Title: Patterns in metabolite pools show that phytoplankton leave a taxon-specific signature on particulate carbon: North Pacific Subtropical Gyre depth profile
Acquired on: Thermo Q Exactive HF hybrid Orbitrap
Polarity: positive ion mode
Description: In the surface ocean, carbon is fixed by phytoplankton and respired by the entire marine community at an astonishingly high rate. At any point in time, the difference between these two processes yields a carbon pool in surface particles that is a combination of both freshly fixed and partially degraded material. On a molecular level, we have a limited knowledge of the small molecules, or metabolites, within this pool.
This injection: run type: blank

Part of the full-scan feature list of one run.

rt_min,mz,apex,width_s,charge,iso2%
0.77,92.071,2.2e5,4,-,-
0.77,164.128,2.1e5,2,-,-
0.77,160.145,1.9e5,3,-,-
0.77,107.072,1.7e5,2,-,-
0.77,255.048,1.5e5,2,-,-
0.77,228.018,1.1e5,2,-,-
0.77,142.939,1.1e5,2,-,-
0.77,229.032,1.0e5,1,-,-
0.77,232.997,8.6e4,2,-,-
0.77,247.140,8.4e4,2,-,-
0.77,188.023,6.0e4,2,-,-
0.77,229.050,5.6e4,2,-,-
0.77,448.351,5.3e4,2,-,-
0.78,130.098,5.3e5,7,-,-
0.78,141.102,4.2e5,5,-,-
0.78,158.129,3.6e5,5,-,-
0.78,142.134,3.3e5,3,-,-
0.78,112.076,1.9e5,7,-,-
0.78,119.118,1.8e5,3,-,-
0.78,170.129,1.7e5,5,-,-
0.78,154.134,1.4e5,6,-,-
0.78,98.097,1.1e5,7,-,-
0.78,248.046,9.9e4,2,-,-
0.78,188.140,9.2e4,3,-,-
0.78,156.150,7.5e4,2,-,-
0.78,126.092,7.5e4,6,-,-
0.78,162.113,6.3e4,2,-,-
0.78,128.082,4.0e5,7,-,-
0.78,313.090,2.4e5,1,-,-
0.78,105.066,1.7e5,5,-,-
0.78,171.027,1.5e5,2,-,-
0.78,235.019,1.4e5,2,-,-
0.78,170.985,1.4e5,4,-,-
0.78,171.124,7.9e4,5,-,-
0.79,202.039,4.2e5,3,-,-
0.79,215.053,4.1e5,4,-,-
0.79,172.957,4.1e5,3,-,-
0.79,209.040,2.7e5,1,-,-
0.79,243.048,2.3e5,2,-,-
0.79,161.012,1.7e5,3,-,-
0.79,145.035,1.6e5,8,-,-
0.79,174.954,1.5e5,3,-,-
0.79,213.983,1.2e5,4,-,-
0.79,245.063,6.8e4,2,-,-
0.79,119.547,5.5e5,3,-,-
0.79,182.103,4.8e5,2,-,-
0.79,156.113,4.2e5,5,-,-
0.79,165.076,3.3e5,2,-,-
0.79,110.522,3.0e5,3,-,-
0.79,249.029,2.9e5,1,-,-
0.79,116.082,2.7e5,8,-,-
0.79,196.048,2.6e5,7,-,-
0.79,108.039,2.4e5,3,-,-
0.79,116.107,2.1e5,5,-,-
0.79,303.131,1.7e5,1,-,-
0.79,191.023,1.6e5,2,-,-
0.79,153.994,1.3e5,4,-,-
0.79,216.096,1.3e5,5,-,-
0.79,109.522,1.3e5,4,-,-
0.79,123.080,1.3e5,2,-,-
0.79,175.108,1.1e5,5,-,-
0.79,176.092,7.9e4,2,-,-
0.79,229.069,7.5e4,4,-,-
0.80,397.020,5.4e5,2,-,-
0.80,245.018,5.4e5,2,-,-
0.80,195.994,4.1e5,2,-,-
0.80,165.983,3.8e5,2,-,-
0.80,257.545,3.6e5,1,-,-
0.80,224.505,3.0e5,2,-,-
0.80,127.073,2.7e5,2,-,-
0.80,140.951,2.6e5,1,-,-
0.80,154.098,2.6e5,7,-,-
0.80,143.082,2.4e5,8,-,-
0.80,260.993,2.4e5,3,-,-
0.80,347.121,2.3e5,2,-,-
0.80,120.024,2.1e5,2,-,-
0.80,109.023,2.1e5,8,-,-
0.80,193.029,1.9e5,2,-,-
0.80,158.003,1.7e5,1,-,-
0.80,171.063,1.7e5,4,-,-
0.80,194.118,1.6e5,9,-,-
0.80,168.999,1.6e5,1,-,-
0.80,218.984,1.5e5,1,-,-
0.80,95.061,1.5e5,8,-,-
0.80,196.017,1.5e5,6,-,-
0.80,323.060,1.5e5,1,-,-
0.80,172.977,1.5e5,2,-,-
0.80,178.991,1.4e5,2,-,-
0.80,130.008,1.4e5,2,-,-
0.80,148.019,1.3e5,1,-,-
0.80,200.973,1.2e5,8,-,-
0.80,102.075,1.2e5,8,-,-
0.80,158.081,9.8e4,2,-,-
0.80,171.035,7.6e4,2,-,-
0.80,224.012,6.7e4,6,-,-
0.80,182.129,6.3e4,3,-,-
0.80,727.087,4.0e5,2,-,-
0.80,261.095,4.0e5,2,-,-
0.80,146.093,3.5e5,3,-,-
0.80,171.993,3.1e5,5,-,-
0.80,128.951,2.4e5,5,-,-
0.80,743.052,1.9e5,1,-,-
0.80,217.004,1.7e5,2,-,-
0.80,139.087,1.5e5,3,-,-
0.80,374.041,1.4e5,2,-,-
0.80,174.124,1.3e5,7,-,-
0.80,136.061,1.2e5,6,-,-
0.80,406.975,1.1e5,1,-,-
0.80,123.092,1.1e5,6,-,-
0.80,146.962,1.1e5,5,-,-
0.80,148.977,1.1e5,5,-,-
0.80,111.541,9.0e4,2,-,-
0.80,210.134,6.4e4,1,-,-
0.81,138.103,3.5e5,7,-,-
0.81,277.544,3.4e5,1,-,-
0.81,329.085,3.2e5,3,-,-
0.81,513.055,2.9e5,1,-,-
0.81,257.031,2.4e5,1,-,-
0.81,259.079,2.1e5,2,-,-
0.81,161.092,1.9e5,7,-,-
0.81,157.097,1.9e5,7,-,-
0.81,303.105,1.6e5,3,-,-
0.81,160.108,1.5e5,8,-,-
0.81,137.988,1.3e5,6,-,-
0.81,355.071,1.2e5,2,-,-
0.81,143.070,9.5e4,15,-,-
0.81,749.069,9.3e4,1,-,-
0.81,169.109,7.9e4,6,-,-
0.81,227.053,6.7e4,1,-,-
0.81,289.092,3.6e5,3,-,-
0.81,106.050,3.0e5,159,-,-
0.81,127.039,2.6e5,8,-,-
0.81,125.071,2.5e5,9,-,-
0.81,142.547,2.2e5,2,-,-
0.81,220.043,2.1e5,2,-,-
0.81,94.066,2.1e5,195,-,-
0.81,136.087,1.2e5,7,-,-
0.81,324.129,1.0e5,3,-,-
0.81,97.040,1.0e5,17,-,-
0.81,175.060,7.2e4,7,-,-
0.82,115.051,4.4e5,7,-,-
0.82,167.023,4.1e5,2,-,-
0.82,279.033,3.1e5,1,-,-
0.82,218.005,2.8e5,2,-,-
0.82,324.085,2.8e5,1,-,-
0.82,257.063,1.9e5,5,-,-
0.82,100.051,1.8e5,26,-,-
0.82,248.038,1.8e5,2,-,-
0.82,239.034,1.6e5,2,-,-
0.82,122.034,1.5e5,2,-,-
0.82,271.082,1.4e5,3,-,-
0.82,131.039,1.4e5,1,-,-
0.82,255.007,1.3e5,2,-,-
0.82,264.011,1.2e5,2,-,-
0.82,162.998,1.1e5,2,-,-
0.82,222.984,1.0e5,2,-,-
0.82,133.541,9.5e4,1,-,-
0.82,212.149,8.8e4,2,-,-
0.82,151.098,7.2e4,7,-,-
0.82,176.103,6.3e4,4,-,-
0.82,137.096,5.8e4,6,-,-
0.83,172.108,2.6e5,5,-,-
0.83,158.093,2.3e5,7,-,-
0.83,198.008,2.3e5,2,-,-
0.83,159.077,1.2e5,9,-,-
0.83,184.108,8.4e4,7,-,-
0.83,185.140,6.8e4,3,-,-
0.83,171.077,5.5e4,3,-,-
0.83,109.077,4.1e5,7,-,-
0.83,139.050,1.2e5,2,-,-
0.83,157.047,1.1e5,1,-,-
0.83,174.088,8.8e4,4,-,-
0.83,107.061,6.7e4,4,-,-
0.84,96.045,3.4e5,2,-,-
0.84,144.077,1.8e5,8,-,-
0.84,150.103,1.8e5,5,-,-
0.84,152.118,1.7e5,7,-,-
0.84,125.083,1.1e5,45,-,-
0.84,285.058,1.0e5,3,-,-
0.84,167.093,7.9e4,4,-,-
0.84,153.114,7.8e4,7,-,-
0.84,171.102,7.6e4,7,-,-
0.84,211.119,5.9e4,3,-,-
0.84,141.077,5.6e4,3,-,-
0.84,243.978,5.0e4,2,-,-
0.84,213.149,5.0e4,6,-,-
0.84,230.085,3.6e5,8,-,-
0.84,199.988,2.7e5,5,-,-
0.84,139.098,2.6e5,7,-,-
0.84,167.129,2.3e5,5,-,-
0.84,137.082,2.1e5,6,-,-
0.84,135.077,1.9e5,5,-,-
0.84,245.066,1.6e5,2,-,-
0.84,165.114,1.6e5,5,-,-
0.84,102.067,1.4e5,8,-,-
0.84,130.061,1.3e5,5,-,-
0.84,181.109,1.3e5,5,-,-
0.84,155.093,1.2e5,5,-,-
0.84,183.124,1.1e5,6,-,-
0.84,186.088,1.1e5,4,-,-
